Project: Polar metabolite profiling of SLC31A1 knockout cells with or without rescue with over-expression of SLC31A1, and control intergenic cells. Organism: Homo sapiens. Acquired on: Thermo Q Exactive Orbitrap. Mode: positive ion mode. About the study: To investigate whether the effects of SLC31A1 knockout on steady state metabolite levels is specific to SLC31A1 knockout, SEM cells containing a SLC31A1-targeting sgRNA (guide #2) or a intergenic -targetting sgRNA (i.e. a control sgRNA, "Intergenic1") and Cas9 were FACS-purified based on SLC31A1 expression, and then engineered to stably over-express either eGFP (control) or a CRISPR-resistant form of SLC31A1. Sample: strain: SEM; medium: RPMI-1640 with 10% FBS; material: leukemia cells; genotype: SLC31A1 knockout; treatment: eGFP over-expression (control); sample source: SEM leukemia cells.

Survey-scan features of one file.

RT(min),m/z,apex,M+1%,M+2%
11.01,905.826,3.1e5,-,-
11.01,988.515,2.8e5,-,-
11.01,768.085,2.2e5,-,-
11.04,706.513,2.1e6,-,-
11.04,823.429,1.4e6,98,-
11.04,617.699,1.4e6,28,-
11.04,551.953,1.2e6,-,-
11.04,346.125,4.7e5,-,-
11.04,553.061,2.9e5,-,-
11.04,988.314,2.9e5,-,-
11.04,831.010,2.6e5,-,-
11.04,601.952,2.4e5,-,-
11.04,212.103,2.3e5,-,-
11.04,707.083,1.9e5,-,-
11.04,276.196,1.8e5,-,-
11.04,276.155,1.8e5,-,-
11.06,706.656,1.0e6,-,-
11.06,273.037,9.5e5,-,-
11.06,766.702,6.7e5,-,-
11.06,139.018,5.0e5,-,-
11.06,711.937,4.9e5,-,-
11.06,525.031,4.2e5,-,-
11.06,830.257,4.1e5,200,-
11.06,560.925,2.8e5,-,-
11.06,586.977,2.7e5,-,-
11.06,212.085,2.4e5,-,-
11.06,508.054,2.3e5,-,-
11.06,545.959,1.9e5,-,-
11.09,547.000,1.9e6,25,13
11.09,214.091,1.6e6,9,-
11.09,823.597,1.5e6,-,-
11.09,194.085,8.1e5,-,-
11.09,830.425,7.2e5,-,-
11.09,567.970,6.3e5,-,-
11.09,348.070,4.2e5,-,-
11.09,620.073,3.8e5,-,-
11.09,830.343,3.7e5,-,-
11.09,233.077,3.7e5,-,-
11.09,767.086,3.3e5,-,-
11.09,712.295,2.7e5,-,-
11.09,352.321,2.4e5,-,-
11.09,463.098,2.1e5,-,-
11.09,619.822,2.1e5,-,-
11.09,553.953,1.9e5,-,-
11.12,164.128,2.3e6,9,-
11.12,508.043,5.1e5,-,-
11.12,767.008,4.4e5,-,-
11.12,708.512,3.5e5,-,-
11.12,563.923,3.2e5,-,-
11.12,611.977,2.9e5,-,-
11.12,552.957,2.7e5,-,-
11.12,767.163,2.6e5,64,-
11.12,212.106,2.5e5,-,-
11.12,534.000,2.4e5,-,-
11.12,97.991,2.3e5,-,-
11.12,214.034,2.1e5,-,-
11.14,737.995,8.7e5,37,22
11.14,281.099,5.6e5,-,-
11.14,261.072,4.0e5,-,-
11.14,619.948,3.4e5,-,-
11.14,759.977,2.7e5,-,-
11.14,214.099,2.6e5,-,-
11.14,767.931,2.2e5,-,-
11.14,513.096,2.1e5,-,-
11.17,584.089,1.9e6,17,-
11.17,266.088,6.5e5,-,-
11.17,217.045,3.9e5,-,-
11.17,143.081,3.2e5,-,-
11.17,308.098,3.1e5,-,-
11.17,567.062,2.6e5,-,-
11.17,291.082,2.5e5,-,-
11.17,169.134,2.3e5,-,-
11.17,708.226,2.2e5,-,-
11.17,73.076,1.9e5,-,-
11.20,97.029,1.8e5,-,-
11.22,210.061,1.8e6,7,-
11.22,176.038,4.9e5,-,-
11.22,279.082,3.3e5,-,-
11.22,708.655,3.1e5,-,-
11.22,305.062,3.1e5,-,-
11.22,314.108,2.5e5,-,-
11.22,259.056,1.9e5,-,-
11.22,282.083,1.8e5,-,-
11.25,236.076,1.1e6,-,-
11.25,231.061,1.0e6,-,-
11.25,589.045,5.3e5,-,-
11.25,366.097,5.1e5,-,-
11.25,319.064,4.0e5,-,-
11.25,398.069,3.9e5,-,-
11.25,231.011,3.4e5,-,-
11.25,426.992,3.1e5,-,-
11.25,369.101,3.0e5,-,-
11.25,344.109,2.9e5,-,-
11.25,342.139,2.6e5,-,-
11.25,223.046,2.5e5,-,-
11.25,186.160,1.7e5,-,-
11.28,191.066,8.8e5,-,-
11.28,319.114,7.0e5,-,-
11.28,252.993,7.0e5,-,-
11.28,206.066,6.2e5,-,-
